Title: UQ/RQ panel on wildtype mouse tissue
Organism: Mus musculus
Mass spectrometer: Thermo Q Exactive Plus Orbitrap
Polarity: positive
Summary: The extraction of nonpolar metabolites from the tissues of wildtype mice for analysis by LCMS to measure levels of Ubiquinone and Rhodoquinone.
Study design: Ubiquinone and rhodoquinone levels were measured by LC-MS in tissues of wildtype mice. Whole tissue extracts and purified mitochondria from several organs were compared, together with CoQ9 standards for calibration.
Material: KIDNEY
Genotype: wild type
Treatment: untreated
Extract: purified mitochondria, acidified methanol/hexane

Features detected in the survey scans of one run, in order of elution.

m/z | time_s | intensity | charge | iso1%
830.459 | 652 | 1.2e5 | - | -
802.474 | 652 | 5.5e4 | - | -
817.552 | 652 | 6.5e4 | - | -
795.566 | 653 | 8.9e4 | - | -
805.474 | 653 | 4.9e4 | - | -
918.542 | 653 | 6.2e4 | - | -
824.453 | 653 | 5.5e4 | - | -
857.511 | 653 | 3.8e4 | - | -
802.466 | 653 | 5.5e4 | - | -
795.015 | 653 | 3.9e4 | - | -
862.535 | 653 | 5.0e4 | - | -
816.558 | 653 | 1.2e5 | 1 | 63
816.687 | 653 | 9.9e4 | - | -
883.773 | 653 | 4.8e4 | - | -
866.433 | 654 | 6.1e4 | - | -
824.584 | 654 | 5.7e4 | - | -
848.608 | 654 | 5.4e4 | - | -
873.549 | 654 | 4.5e4 | - | -
902.576 | 654 | 6.0e4 | - | -
805.456 | 654 | 5.5e4 | - | -
884.541 | 654 | 8.8e4 | - | -
890.593 | 654 | 6.9e4 | - | -
839.549 | 654 | 5.5e4 | - | -
821.456 | 654 | 4.6e4 | - | -
905.584 | 654 | 8.2e4 | - | -
795.570 | 654 | 7.9e4 | - | -
918.554 | 654 | 6.8e4 | - | -
736.527 | 654 | 6.5e4 | - | -
902.588 | 654 | 6.3e4 | - | -
802.466 | 654 | 5.1e4 | - | -
748.310 | 654 | 4.6e4 | - | -
728.539 | 654 | 4.1e4 | - | -
858.761 | 654 | 3.9e4 | - | -
748.247 | 655 | 5.9e4 | - | -
774.315 | 655 | 5.3e4 | - | -
925.503 | 655 | 4.6e4 | - | -
790.008 | 655 | 4.0e4 | - | -
944.517 | 655 | 7.7e4 | - | -
824.592 | 655 | 6.1e4 | - | -
919.532 | 655 | 4.4e4 | - | -
902.570 | 655 | 5.9e4 | - | -
817.548 | 655 | 6.4e4 | - | -
832.453 | 655 | 5.9e4 | - | -
866.454 | 655 | 5.9e4 | - | -
933.541 | 655 | 5.3e4 | - | -
846.459 | 655 | 5.1e4 | - | -
905.583 | 655 | 7.0e4 | - | -
847.463 | 656 | 5.6e4 | - | -
826.444 | 656 | 4.6e4 | - | -
766.765 | 656 | 5.3e4 | - | -
816.698 | 656 | 7.8e4 | - | -
784.005 | 656 | 4.4e4 | - | -
800.603 | 656 | 5.6e4 | - | -
917.460 | 656 | 4.8e4 | - | -
830.458 | 656 | 1.5e5 | - | -
848.452 | 656 | 7.3e4 | - | -
797.437 | 656 | 6.0e4 | - | -
825.458 | 656 | 4.6e4 | - | -
680.481 | 656 | 4.5e4 | - | -
892.461 | 656 | 4.4e4 | - | -
939.461 | 656 | 4.3e4 | 1 | 87
805.461 | 656 | 7.1e4 | - | -
825.442 | 656 | 6.6e4 | - | -
796.434 | 656 | 6.0e4 | - | -
839.548 | 656 | 4.7e4 | - | -
828.480 | 656 | 5.6e4 | - | -
846.441 | 657 | 7.5e4 | - | -
943.486 | 657 | 1.5e5 | 1 | 79
840.568 | 657 | 5.2e4 | - | -
826.460 | 657 | 4.1e4 | - | -
820.437 | 657 | 9.7e4 | 1 | 68
763.609 | 657 | 7.7e4 | - | -
942.478 | 657 | 7.7e4 | - | -
849.471 | 657 | 5.3e4 | - | -
881.501 | 657 | 5.2e4 | - | -
876.799 | 657 | 5.1e4 | - | -
823.451 | 657 | 1.7e5 | - | -
824.456 | 657 | 1.5e5 | - | -
824.439 | 657 | 1.5e5 | - | -
945.484 | 657 | 9.6e4 | 1 | 51
805.434 | 657 | 8.8e4 | - | -
806.450 | 657 | 6.9e4 | - | -
828.461 | 657 | 6.1e4 | - | -
915.454 | 657 | 5.0e4 | - | -
799.456 | 657 | 4.7e4 | - | -
967.481 | 657 | 4.5e4 | - | -
796.996 | 657 | 4.4e4 | - | -
949.493 | 657 | 3.8e4 | - | -
833.437 | 657 | 5.9e4 | - | -
796.012 | 657 | 4.1e4 | - | -
795.564 | 657 | 7.4e4 | - | -
790.010 | 657 | 4.8e4 | - | -
798.442 | 657 | 7.8e4 | - | -
928.583 | 657 | 5.1e4 | - | -
804.463 | 658 | 1.1e5 | - | -
832.435 | 658 | 9.6e4 | - | -
786.999 | 658 | 5.3e4 | - | -
908.532 | 658 | 4.0e4 | - | -
941.480 | 658 | 9.8e4 | - | -
831.461 | 658 | 1.3e5 | - | -
862.536 | 658 | 4.4e4 | - | -
799.000 | 658 | 5.4e4 | - | -
867.450 | 658 | 4.6e4 | - | -
755.539 | 658 | 7.0e4 | - | -
806.449 | 658 | 5.6e4 | - | -
833.459 | 658 | 4.5e4 | - | -
826.451 | 658 | 4.7e4 | - | -
846.463 | 658 | 4.1e4 | - | -
745.552 | 659 | 7.4e4 | - | -
795.001 | 659 | 5.4e4 | - | -
848.461 | 659 | 4.2e4 | - | -
934.543 | 659 | 5.9e4 | - | -
832.455 | 659 | 7.1e4 | - | -
828.465 | 659 | 4.6e4 | - | -
969.486 | 659 | 4.5e4 | - | -
798.567 | 659 | 6.3e4 | - | -
797.549 | 659 | 1.2e5 | - | -
781.545 | 659 | 1.1e5 | - | -
766.761 | 659 | 1.1e5 | - | -
802.482 | 659 | 4.9e4 | - | -
907.525 | 659 | 6.3e4 | 1 | 63
800.565 | 659 | 6.3e4 | - | -
866.455 | 659 | 4.9e4 | - | -
854.477 | 659 | 4.7e4 | - | -
867.444 | 659 | 4.0e4 | - | -
781.567 | 660 | 1.0e5 | - | -
767.652 | 660 | 7.1e4 | - | -
805.447 | 660 | 7.1e4 | - | -
786.707 | 660 | 5.2e4 | - | -
791.015 | 660 | 4.9e4 | - | -
678.480 | 660 | 4.1e4 | - | -
847.460 | 660 | 4.0e4 | - | -
968.490 | 660 | 5.2e4 | - | -
825.454 | 660 | 4.9e4 | - | -
845.535 | 660 | 4.3e4 | - | -
857.508 | 660 | 3.8e4 | - | -
766.305 | 660 | 6.8e4 | - | -
765.001 | 660 | 4.7e4 | - | -
798.550 | 660 | 8.2e4 | - | -
781.999 | 660 | 5.4e4 | - | -
931.519 | 660 | 3.8e4 | - | -
794.000 | 660 | 5.7e4 | - | -
851.492 | 660 | 3.8e4 | - | -
918.528 | 661 | 5.2e4 | - | -
929.582 | 661 | 4.9e4 | - | -
803.485 | 661 | 4.7e4 | - | -
840.567 | 661 | 3.9e4 | - | -
849.457 | 661 | 4.5e4 | - | -
816.697 | 661 | 9.5e4 | - | -
905.579 | 661 | 7.2e4 | - | -
845.549 | 661 | 6.9e4 | - | -
802.470 | 661 | 6.2e4 | - | -
839.553 | 661 | 6.0e4 | - | -
820.437 | 661 | 5.7e4 | - | -
902.566 | 661 | 5.0e4 | - | -
762.464 | 661 | 1.7e5 | - | -
926.511 | 661 | 6.5e4 | - | -
874.481 | 661 | 4.5e4 | - | -
850.476 | 661 | 7.1e4 | - | -
778.011 | 661 | 5.9e4 | - | -
805.466 | 661 | 5.6e4 | - | -
874.783 | 661 | 4.3e4 | - | -
862.538 | 661 | 4.5e4 | - | -
826.472 | 661 | 4.5e4 | - | -
740.624 | 662 | 1.8e5 | - | -
874.471 | 662 | 4.7e4 | - | -
890.572 | 662 | 4.5e4 | - | -
786.012 | 662 | 8.3e4 | - | -
820.453 | 662 | 5.4e4 | - | -
801.543 | 662 | 4.2e4 | - | -
764.988 | 662 | 5.9e4 | - | -
789.002 | 662 | 5.7e4 | - | -
799.536 | 662 | 5.0e4 | - | -
759.424 | 662 | 4.7e4 | - | -
825.461 | 662 | 4.0e4 | - | -
753.536 | 662 | 6.8e4 | - | -
919.528 | 662 | 4.8e4 | - | -
906.602 | 662 | 4.1e4 | - | -
757.560 | 662 | 8.2e4 | - | -
774.835 | 662 | 7.0e4 | - | -
848.462 | 662 | 4.7e4 | - | -
873.723 | 662 | 4.5e4 | - | -
804.474 | 663 | 1.2e5 | - | -
930.584 | 663 | 4.0e4 | - | -
873.545 | 663 | 3.9e4 | - | -
796.032 | 663 | 3.9e4 | - | -
798.540 | 663 | 9.9e4 | - | -
800.557 | 663 | 8.2e4 | - | -
944.555 | 663 | 7.9e4 | - | -
857.513 | 663 | 4.7e4 | 2 | 68
680.480 | 663 | 4.6e4 | - | -
848.606 | 663 | 3.9e4 | - | -
833.582 | 663 | 6.2e4 | - | -
821.457 | 663 | 4.8e4 | - | -
800.022 | 663 | 3.9e4 | - | -
805.487 | 663 | 5.9e4 | - | -
763.998 | 663 | 4.3e4 | - | -
845.543 | 663 | 7.9e4 | - | -
736.532 | 663 | 5.1e4 | - | -
782.011 | 663 | 4.5e4 | - | -
900.551 | 663 | 4.1e4 | - | -
795.562 | 663 | 8.3e4 | - | -
790.017 | 663 | 7.4e4 | - | -
828.482 | 663 | 6.9e4 | - | -
803.473 | 663 | 4.8e4 | - | -
840.575 | 663 | 4.2e4 | - | -
764.999 | 664 | 6.5e4 | - | -
774.002 | 664 | 5.7e4 | - | -
748.246 | 664 | 4.7e4 | - | -
878.565 | 664 | 3.8e4 | - | -
858.512 | 664 | 8.3e4 | - | -
749.635 | 664 | 4.9e4 | - | -
795.010 | 664 | 4.3e4 | - | -
839.548 | 664 | 7.0e4 | - | -
719.427 | 664 | 6.8e4 | - | -
822.457 | 664 | 6.2e4 | - | -
950.513 | 664 | 5.1e4 | - | -
908.516 | 664 | 4.4e4 | - | -
771.992 | 664 | 4.4e4 | - | -
767.828 | 664 | 4.3e4 | - | -
805.468 | 664 | 6.9e4 | - | -
814.525 | 664 | 9.6e4 | - | -
798.003 | 664 | 5.7e4 | - | -
784.998 | 664 | 7.8e4 | - | -
830.466 | 664 | 5.0e4 | - | -
930.582 | 664 | 4.4e4 | - | -
848.464 | 664 | 4.1e4 | - | -
740.624 | 664 | 1.6e5 | - | -
814.669 | 665 | 1.8e5 | - | -
761.455 | 665 | 9.5e4 | - | -
862.533 | 665 | 6.0e4 | - | -
783.025 | 665 | 5.2e4 | - | -
919.541 | 665 | 3.9e4 | - | -
905.578 | 665 | 8.4e4 | 1 | 48
848.605 | 665 | 4.5e4 | - | -
844.506 | 665 | 4.3e4 | - | -
736.421 | 665 | 4.1e4 | - | -
802.467 | 665 | 5.7e4 | - | -
769.005 | 665 | 5.5e4 | - | -
774.777 | 665 | 5.3e4 | - | -
724.791 | 665 | 5.2e4 | - | -
767.832 | 665 | 4.4e4 | - | -
945.551 | 665 | 4.1e4 | - | -
907.522 | 665 | 6.7e4 | 1 | 73
749.635 | 665 | 5.2e4 | - | -
944.562 | 665 | 7.7e4 | - | -
753.543 | 665 | 7.3e4 | - | -
874.484 | 665 | 3.9e4 | - | -
762.464 | 665 | 1.9e5 | - | -
840.438 | 665 | 4.3e4 | - | -
923.489 | 665 | 3.9e4 | - | -
927.521 | 665 | 3.8e4 | - | -
914.569 | 666 | 4.6e4 | - | -
777.005 | 666 | 8.8e4 | - | -
818.576 | 666 | 4.5e4 | - | -
795.569 | 666 | 7.5e4 | - | -
890.593 | 666 | 6.6e4 | - | -
866.447 | 666 | 5.3e4 | - | -
918.550 | 666 | 7.2e4 | - | -
765.002 | 666 | 4.4e4 | - | -
873.721 | 666 | 4.0e4 | - | -
786.707 | 666 | 5.3e4 | - | -
848.450 | 666 | 4.5e4 | - | -
831.483 | 666 | 4.2e4 | - | -
926.519 | 666 | 7.2e4 | - | -
950.509 | 666 | 5.3e4 | - | -
876.550 | 666 | 4.4e4 | - | -
828.467 | 666 | 7.0e4 | - | -
767.829 | 666 | 4.7e4 | - | -
863.565 | 666 | 4.4e4 | - | -
766.760 | 666 | 1.1e5 | - | -
740.738 | 666 | 7.8e4 | - | -
785.584 | 667 | 1.4e5 | - | -
931.523 | 667 | 4.8e4 | - | -
816.544 | 667 | 9.8e4 | - | -
786.023 | 667 | 6.5e4 | - | -
823.452 | 667 | 5.0e4 | - | -
935.541 | 667 | 4.6e4 | - | -
794.006 | 667 | 4.3e4 | - | -
805.489 | 667 | 7.7e4 | - | -
850.486 | 667 | 6.5e4 | - | -
828.482 | 667 | 6.3e4 | - | -
764.989 | 667 | 6.2e4 | - | -
869.549 | 667 | 4.2e4 | - | -
740.303 | 667 | 5.7e4 | - | -
802.465 | 667 | 5.8e4 | - | -
833.579 | 667 | 6.6e4 | - | -
799.536 | 667 | 6.6e4 | - | -
787.002 | 667 | 4.1e4 | - | -
798.529 | 668 | 1.2e5 | - | -
866.463 | 668 | 4.4e4 | - | -
871.561 | 668 | 4.2e4 | - | -
795.564 | 668 | 9.0e4 | - | -
805.478 | 668 | 6.3e4 | - | -
802.480 | 668 | 5.5e4 | - | -
822.458 | 668 | 4.5e4 | - | -
789.003 | 668 | 4.0e4 | - | -
918.545 | 668 | 7.0e4 | - | -
907.523 | 668 | 6.4e4 | - | -
634.527 | 668 | 6.1e4 | - | -
906.593 | 668 | 5.0e4 | - | -
857.510 | 668 | 4.4e4 | - | -
830.483 | 668 | 4.9e4 | - | -
804.471 | 668 | 1.2e5 | - | -
833.604 | 668 | 7.6e4 | - | -
930.594 | 668 | 5.3e4 | - | -
876.554 | 668 | 4.8e4 | - | -
900.547 | 668 | 4.5e4 | - | -
805.494 | 669 | 6.3e4 | - | -
774.247 | 669 | 6.2e4 | - | -
820.463 | 669 | 5.5e4 | - | -
931.532 | 669 | 4.9e4 | - | -
818.573 | 669 | 4.1e4 | - | -
816.552 | 669 | 1.1e5 | - | -
774.314 | 669 | 4.6e4 | - | -
824.587 | 669 | 6.4e4 | - | -
864.442 | 669 | 4.3e4 | - | -
794.008 | 669 | 4.3e4 | - | -
884.536 | 669 | 9.1e4 | - | -
777.000 | 669 | 7.6e4 | - | -
786.014 | 669 | 7.5e4 | - | -
748.247 | 669 | 5.0e4 | - | -
874.489 | 669 | 4.2e4 | - | -
839.546 | 669 | 7.4e4 | - | -
805.481 | 669 | 6.7e4 | - | -
828.482 | 669 | 5.1e4 | - | -
783.025 | 669 | 3.9e4 | - | -
876.569 | 670 | 6.6e4 | - | -
856.573 | 670 | 5.0e4 | - | -
830.494 | 670 | 4.9e4 | - | -
785.607 | 670 | 1.5e5 | - | -
840.442 | 670 | 4.1e4 | - | -
804.493 | 670 | 8.8e4 | - | -
914.571 | 670 | 4.7e4 | - | -
845.539 | 670 | 6.4e4 | - | -
848.606 | 670 | 5.1e4 | - | -
795.568 | 670 | 7.8e4 | - | -
935.554 | 670 | 7.3e4 | - | -
872.717 | 670 | 6.8e4 | - | -
816.701 | 671 | 1.0e5 | - | -
866.464 | 671 | 4.6e4 | - | -
724.794 | 671 | 4.6e4 | - | -
736.540 | 671 | 5.8e4 | - | -
816.566 | 671 | 1.0e5 | - | -
919.534 | 671 | 4.5e4 | - | -
939.469 | 671 | 3.9e4 | - | -
906.592 | 671 | 5.5e4 | - | -
818.584 | 671 | 4.1e4 | - | -
799.537 | 671 | 5.8e4 | - | -
955.525 | 671 | 5.3e4 | - | -
762.490 | 672 | 1.7e5 | - | -
866.443 | 672 | 5.1e4 | - | -
856.578 | 672 | 4.3e4 | - | -
876.554 | 672 | 6.4e4 | - | -
803.509 | 672 | 4.1e4 | - | -
863.562 | 672 | 3.9e4 | - | -
824.588 | 672 | 5.4e4 | - | -
944.566 | 672 | 7.7e4 | - | -
857.513 | 672 | 5.5e4 | - | -
914.572 | 672 | 5.2e4 | - | -
782.008 | 672 | 4.0e4 | - | -
804.480 | 673 | 1.0e5 | 1 | 57
833.581 | 673 | 7.3e4 | - | -
935.560 | 673 | 6.8e4 | - | -
802.471 | 673 | 4.4e4 | - | -
900.547 | 673 | 4.1e4 | - | -
828.473 | 673 | 6.2e4 | - | -
858.514 | 673 | 7.9e4 | - | -
820.453 | 673 | 5.6e4 | - | -
817.553 | 673 | 5.1e4 | - | -
785.607 | 673 | 1.5e5 | - | -
914.589 | 673 | 5.7e4 | - | -
736.541 | 673 | 5.1e4 | - | -
908.528 | 673 | 4.5e4 | - | -
850.499 | 673 | 5.7e4 | - | -
648.464 | 673 | 4.2e4 | - | -
873.722 | 673 | 4.1e4 | - | -
794.001 | 674 | 5.0e4 | 1 | 51
833.603 | 674 | 8.1e4 | - | -
882.510 | 674 | 5.4e4 | - | -
740.303 | 674 | 5.3e4 | - | -
786.010 | 674 | 5.1e4 | - | -
831.480 | 674 | 4.3e4 | - | -
804.475 | 674 | 1.2e5 | 1 | 46
945.547 | 674 | 4.4e4 | - | -
791.019 | 674 | 4.0e4 | - | -
874.785 | 674 | 4.1e4 | - | -
774.836 | 674 | 5.0e4 | - | -
724.794 | 674 | 4.5e4 | - | -
858.021 | 674 | 4.3e4 | - | -
728.541 | 674 | 5.1e4 | - | -
918.543 | 674 | 6.2e4 | - | -
778.013 | 674 | 4.0e4 | - | -
876.564 | 675 | 5.9e4 | - | -
955.533 | 675 | 5.6e4 | - | -
824.592 | 675 | 5.7e4 | - | -
801.680 | 675 | 5.7e4 | - | -
918.537 | 675 | 5.6e4 | - | -
804.495 | 675 | 7.8e4 | 1 | 73
862.532 | 675 | 4.1e4 | - | -
